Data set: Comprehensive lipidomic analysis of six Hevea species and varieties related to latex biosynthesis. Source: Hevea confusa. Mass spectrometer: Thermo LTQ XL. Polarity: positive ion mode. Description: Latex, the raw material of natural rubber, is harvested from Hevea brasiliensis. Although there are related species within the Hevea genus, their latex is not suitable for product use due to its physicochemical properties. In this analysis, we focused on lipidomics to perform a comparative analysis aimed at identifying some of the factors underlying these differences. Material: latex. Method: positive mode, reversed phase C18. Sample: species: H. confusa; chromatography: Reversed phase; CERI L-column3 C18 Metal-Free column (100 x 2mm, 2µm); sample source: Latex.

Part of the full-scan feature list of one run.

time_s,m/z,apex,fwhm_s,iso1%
661,497.2,3.4e3,12,-
662,297.1,2.0e3,5,-
663,415.1,3.1e3,58,-
663,225.0,2.7e3,12,-
664,341.1,6.0e3,6,-
664,702.5,5.6e3,7,36
664,532.4,5.3e3,52,-
665,675.4,2.8e3,6,-
665,239.9,1.6e3,4,-
669,526.4,1.7e3,18,-
669,341.1,6.2e3,18,-
669,221.1,3.9e3,29,-
669,1038.5,2.8e3,18,-
669,311.3,2.4e3,12,-
671,715.2,7.9e3,23,-
671,453.3,3.9e3,12,-
671,745.3,3.5e3,12,-
673,415.1,3.8e3,15,-
675,762.3,3.0e3,51,-
675,263.1,1.9e3,14,-
676,223.1,6.2e3,37,-
676,231.2,1.5e3,19,-
678,371.1,4.9e3,44,-
680,349.2,3.0e3,30,-
680,767.3,2.1e3,13,-
682,1506.7,7.6e3,17,95
682,331.2,4.0e3,82,-
685,355.1,1.0e4,91,28
685,299.1,7.4e3,33,-
687,225.0,2.7e3,34,-
687,207.7,1.5e3,15,-
688,687.2,2.7e3,14,-
690,415.1,6.2e3,11,-
690,523.3,4.5e3,12,-
690,209.1,3.0e3,37,-
693,341.1,6.0e3,10,-
693,265.3,3.6e3,13,-
696,282.3,8.8e3,16,-
696,223.1,4.2e3,8,-
696,227.5,1.4e3,14,-
700,341.1,6.2e3,14,-
700,355.1,9.1e3,5,-
702,297.1,3.7e3,54,-
703,487.3,2.7e3,14,-
704,497.2,5.3e3,94,-
704,209.1,2.7e3,17,-
705,309.3,9.2e3,35,29
705,597.3,2.9e3,11,-
709,355.1,1.0e4,18,-
709,311.3,4.3e3,16,-
709,349.2,3.4e3,13,-
711,791.2,2.3e3,11,-
713,698.2,3.1e3,42,-
713,283.3,2.9e3,18,-
714,487.3,3.5e3,11,-
714,281.1,3.4e3,60,-
714,328.3,3.2e3,12,-
715,341.1,6.8e3,8,-
715,357.1,1.8e3,4,-
716,249.1,2.5e3,5,-
716,737.2,2.4e3,6,-
718,221.1,4.6e3,12,-
718,501.4,1.9e3,8,-
718,356.1,2.3e3,7,-
719,532.4,3.4e3,42,-
720,225.1,2.8e3,16,-
720,1146.6,2.8e3,19,-
721,745.3,3.2e3,48,-
721,219.2,2.9e3,28,-
721,203.1,2.1e3,5,-
722,221.1,4.2e3,58,-
722,231.2,1.7e3,7,-
724,503.1,5.2e3,52,-
724,554.6,4.1e3,22,-
725,355.1,8.2e3,6,30
727,519.2,2.7e3,30,-
729,745.3,3.5e3,30,-
730,309.3,7.5e3,13,-
730,445.1,3.2e3,59,-
731,1146.6,2.9e3,10,-
731,596.2,1.9e3,3,-
733,341.1,6.0e3,4,-
733,427.2,1.8e3,7,-
734,331.2,3.2e3,15,-
735,203.2,2.1e3,6,-
736,1011.0,2.6e3,11,-
736,1303.2,2.1e3,12,-
739,223.1,6.6e3,44,-
739,297.1,3.0e3,15,-
739,1260.6,2.5e3,5,-
739,580.6,4.1e3,29,-
739,775.4,3.2e3,8,-
741,753.4,9.5e3,12,51
741,731.4,3.0e3,8,-
741,368.4,2.9e3,11,-
744,1006.8,3.4e3,11,-
745,356.1,2.8e3,30,-
745,225.0,2.6e3,5,-
745,596.2,2.2e3,17,-
745,341.1,6.4e3,7,-
746,299.1,6.9e3,74,-
746,485.4,3.8e3,40,-
746,309.3,3.7e3,21,-
748,341.1,6.6e3,17,-
749,1135.0,4.2e3,20,-
749,349.2,2.1e3,11,-
751,223.1,6.3e3,30,-
751,281.1,5.2e3,118,-
751,1134.5,3.3e3,15,-
753,717.2,2.2e3,13,-
753,504.1,1.7e3,11,-
754,209.1,4.2e3,69,-
754,225.0,2.2e3,25,-
756,1129.9,5.8e3,292,-
756,1135.5,3.4e3,11,-
756,519.2,3.0e3,7,-
758,791.3,3.6e3,31,-
758,401.1,3.6e3,108,-
758,357.1,1.6e3,7,-
760,487.3,2.8e3,8,-
761,371.1,8.2e3,25,-
761,219.2,3.2e3,32,-
763,532.4,3.6e3,59,-
763,297.1,3.6e3,29,-
763,331.2,2.8e3,17,-
763,311.3,2.2e3,9,-
764,519.2,2.0e3,9,-
766,584.4,5.5e3,12,-
766,406.2,3.1e3,34,-
767,371.1,7.2e3,34,-
769,310.3,3.5e3,9,-
773,1260.6,2.8e3,22,-
778,534.6,3.4e3,32,-
778,283.3,2.4e3,16,-
784,445.1,4.2e3,84,-
786,341.1,6.4e3,27,-
786,560.6,3.6e3,28,-
789,519.2,2.2e3,30,-
791,865.2,6.1e3,11,-
791,698.2,4.6e3,83,-
791,221.1,4.0e3,50,-
791,487.3,2.5e3,18,-
793,688.4,2.7e3,17,-
795,483.4,3.1e3,46,-
795,693.5,7.1e3,14,-
795,219.2,4.2e3,10,-
795,565.3,3.7e3,7,-
795,744.4,3.3e3,10,-
797,699.4,1.1e4,9,51
797,687.2,3.9e3,66,-
797,519.2,3.5e3,6,-
799,414.3,2.0e3,9,-
800,209.1,6.2e3,12,-
800,534.6,2.3e3,9,-
801,401.1,3.5e3,43,-
801,1146.6,2.7e3,92,-
803,349.2,2.2e3,14,-
805,209.1,7.6e3,14,-
805,279.1,1.3e3,12,-
807,341.1,7.4e3,25,-
807,1258.6,6.5e3,33,-
809,223.1,5.9e3,71,-
809,219.2,3.5e3,16,-
812,698.2,6.0e3,103,-
815,638.4,6.0e3,19,-
816,823.6,7.0e3,13,-
816,616.5,3.7e3,12,-
816,790.4,3.2e3,13,-
817,231.2,9.5e3,15,-
818,393.3,5.0e3,10,-
818,791.2,4.1e3,28,-
818,281.1,4.0e3,30,-
818,203.1,2.1e3,9,-
819,225.0,3.3e3,122,-
819,331.2,2.7e3,17,-
819,313.3,2.5e3,19,-
824,978.7,6.9e3,14,74
824,950.6,6.7e3,12,74
824,784.5,2.3e3,10,-
826,739.5,8.0e3,12,48
826,767.3,2.1e3,11,-
827,341.1,6.8e3,12,-
827,210.0,1.7e3,12,-
828,716.2,7.9e3,353,33
828,445.1,3.8e3,30,-
828,519.2,2.9e3,34,-
828,227.1,2.3e3,12,-
828,371.1,1.1e4,47,29
828,532.4,3.4e3,34,-
830,807.2,3.9e3,27,-
830,487.3,3.2e3,11,-
831,401.3,4.7e3,6,-
832,349.2,2.0e3,6,-
834,219.2,4.4e3,90,-
834,762.3,3.5e3,99,-
835,737.2,3.8e3,70,-
835,519.2,3.3e3,16,-
835,401.1,3.8e3,33,-
841,281.1,4.0e3,64,-
843,341.1,5.4e3,7,-
843,638.4,4.0e3,9,-
843,883.2,3.0e3,28,-
843,1002.7,2.7e3,9,-
844,616.4,2.5e3,10,-
844,1202.8,2.4e3,8,-
845,429.1,8.3e3,287,-
845,427.1,1.7e3,13,-
846,504.1,1.8e3,15,-
846,341.1,7.0e3,22,-
846,858.7,2.1e3,7,-
847,487.3,2.3e3,13,-
849,639.2,2.7e3,22,-
849,349.2,2.3e3,19,-
849,312.3,2.3e3,6,-
849,596.2,2.0e3,9,-
850,223.1,7.1e3,67,-
850,313.3,2.4e3,22,-
850,960.8,2.1e3,9,-
851,415.0,7.3e3,38,-
851,209.1,3.8e3,17,-
853,503.1,5.9e3,313,-
853,745.3,4.2e3,89,-
854,717.2,2.1e3,10,-
859,356.0,2.5e3,22,-
859,1003.3,2.2e3,29,-
866,204.1,5.7e3,17,-
866,656.4,5.7e3,14,-
866,331.2,2.8e3,36,-
871,790.4,4.1e3,73,-
875,341.1,6.4e3,74,-
877,371.1,8.3e3,78,-
878,737.2,3.0e3,23,-
878,767.3,2.8e3,11,-
880,209.1,3.9e3,28,-
883,519.2,3.4e3,23,-
883,596.2,3.1e3,23,-
883,1016.7,2.9e3,32,-
886,554.4,6.4e3,10,-
886,340.3,4.9e3,10,-
890,939.6,1.0e4,12,-
894,677.4,4.0e3,24,-
894,430.1,1.8e3,32,-
898,355.1,1.0e4,110,22
898,445.1,5.4e3,64,-
900,1146.6,3.0e3,91,-
903,807.2,3.1e3,44,-
903,792.2,3.0e3,39,-
903,441.3,2.6e3,29,-
903,639.2,2.6e3,28,-
904,231.1,2.6e3,35,-
906,315.3,3.4e3,41,-
906,487.3,2.5e3,56,-
908,1003.3,2.8e3,12,-
912,224.1,7.1e3,17,-
912,837.6,4.5e3,19,-
912,203.1,3.2e3,77,-
912,313.3,3.2e3,35,-
916,766.6,6.0e3,17,-
919,219.2,8.5e3,15,-
919,801.6,7.1e3,20,-
931,851.6,5.2e3,13,-
935,888.5,5.6e3,11,-
935,519.2,3.5e3,191,-
937,647.4,4.8e3,17,-
937,385.3,4.4e3,10,-
940,670.5,5.1e3,10,-
940,655.4,4.9e3,10,-
942,754.6,2.6e3,10,-
942,767.3,2.4e3,29,-
943,223.1,4.6e3,42,-
943,829.6,3.2e3,28,-
948,724.5,1.1e4,11,53
948,737.2,5.3e3,50,-
948,1003.3,4.2e3,115,-
952,640.6,8.8e3,16,-
956,355.1,1.1e4,172,19
956,225.0,2.6e3,40,-
958,1146.6,2.4e3,18,-
959,341.1,6.9e3,28,-
959,687.2,3.0e3,50,-
961,792.2,4.0e3,46,-
963,249.1,2.8e3,126,-
969,907.6,4.8e3,10,-
969,597.4,3.1e3,13,-
970,341.1,6.6e3,56,-
970,349.2,2.4e3,16,-
971,401.1,4.2e3,245,-
971,858.5,3.7e3,32,-
971,896.6,3.7e3,28,-
971,639.2,2.5e3,50,-
971,870.7,2.3e3,17,-
973,439.3,5.3e3,15,-
973,790.4,4.6e3,157,-
973,837.5,2.6e3,39,-
973,356.1,2.2e3,15,-
977,886.5,5.2e3,11,-
977,838.6,5.1e3,20,-
977,841.5,4.8e3,12,-
977,577.3,1.8e3,12,-
981,534.5,9.1e3,19,-
981,751.6,6.5e3,30,-
981,714.5,6.4e3,16,53
981,281.1,4.2e3,82,-
981,547.4,2.8e3,16,-
984,1154.7,1.0e4,11,76
984,752.5,6.5e3,16,-
984,1183.8,6.4e3,11,-
984,299.1,6.0e3,336,-
984,701.5,4.5e3,15,-
987,219.2,3.9e3,36,-
987,596.2,2.2e3,28,-
989,1146.6,2.5e3,36,-
992,531.4,6.2e3,17,-
996,963.6,1.1e4,17,-
996,1004.3,3.1e3,48,-
1000,575.5,9.0e3,21,-
1000,763.5,3.6e3,32,-
1004,516.4,5.9e3,26,-
1004,573.5,2.7e3,29,-
1009,1208.8,1.0e4,17,84
1009,741.4,8.4e3,25,-
1009,359.0,6.3e3,294,-
1009,1237.8,5.7e3,37,-
1009,808.2,2.9e3,44,-
1013,698.2,5.5e3,186,55
1017,791.5,6.2e3,21,-
1017,219.2,4.0e3,48,-
1017,203.1,3.1e3,17,-
1021,726.5,1.0e4,17,43
1021,1227.8,8.2e3,17,-
1021,1258.6,5.9e3,232,-
1021,883.2,5.7e3,152,-
1021,698.5,5.7e3,25,54
1025,429.1,6.7e3,76,-
1025,663.5,4.4e3,21,-
1029,786.6,8.9e3,25,-
1029,439.3,4.9e3,21,-
1033,909.6,5.0e3,29,-
1038,549.5,3.1e3,23,-
1042,297.1,3.0e3,32,-
1046,939.6,7.3e3,12,-
1048,639.2,3.3e3,107,-
1048,203.2,3.2e3,52,-
1048,504.1,1.9e3,68,-
1050,623.4,4.4e3,23,-
1053,960.7,9.3e3,17,54
1053,784.6,7.4e3,15,-
1053,349.2,3.8e3,47,-
1053,415.1,3.7e3,167,-
1057,695.5,1.0e4,30,-
1057,717.4,4.9e3,23,-
1061,690.5,9.7e3,19,32
1065,544.5,9.5e3,16,-
1065,580.5,9.2e3,25,51
1065,337.3,2.5e3,30,-
1065,209.1,1.9e3,30,-
1069,699.5,5.7e3,29,-
1069,737.2,3.9e3,116,-
1081,602.5,1.1e4,17,-
1085,549.4,9.4e3,17,33
1085,209.1,4.4e3,209,-
1085,1146.6,4.2e3,39,-
1090,1195.8,6.8e3,10,-
1090,1258.6,6.4e3,36,-
1090,1223.9,4.3e3,11,-
1090,912.7,4.2e3,21,-
1090,780.6,3.0e3,22,-
1093,748.6,7.1e3,13,-
1093,341.1,6.7e3,108,-
1093,708.6,4.9e3,9,-
1093,297.1,3.2e3,42,-
1093,443.3,2.8e3,7,-
1095,696.6,6.8e3,15,46
1095,923.6,3.5e3,13,-
1095,704.5,3.7e3,8,-
1095,596.2,3.5e3,27,-
1095,225.1,3.2e3,65,-
1095,619.5,3.0e3,5,-
1096,911.6,6.6e3,26,-
1096,445.1,4.3e3,30,-
1096,790.4,3.7e3,42,-
1097,964.7,3.0e3,8,-
1097,599.5,2.8e3,10,-
1097,749.6,2.8e3,9,-
1099,884.3,4.3e3,50,-
1099,487.3,2.4e3,42,-
1102,941.6,6.6e3,11,57
1102,497.2,5.1e3,306,-
1102,936.7,3.6e3,7,-
1102,983.5,3.3e3,32,-
1103,819.6,9.1e3,38,-
1103,1028.6,6.5e3,12,80
1103,1000.5,5.8e3,16,-
1103,575.5,4.5e3,53,-
1103,687.2,3.6e3,21,-
1103,842.6,3.4e3,58,-
1107,705.5,2.9e3,12,-
1111,519.2,5.5e3,181,-
1111,767.3,2.8e3,26,-
1111,349.2,2.7e3,42,-
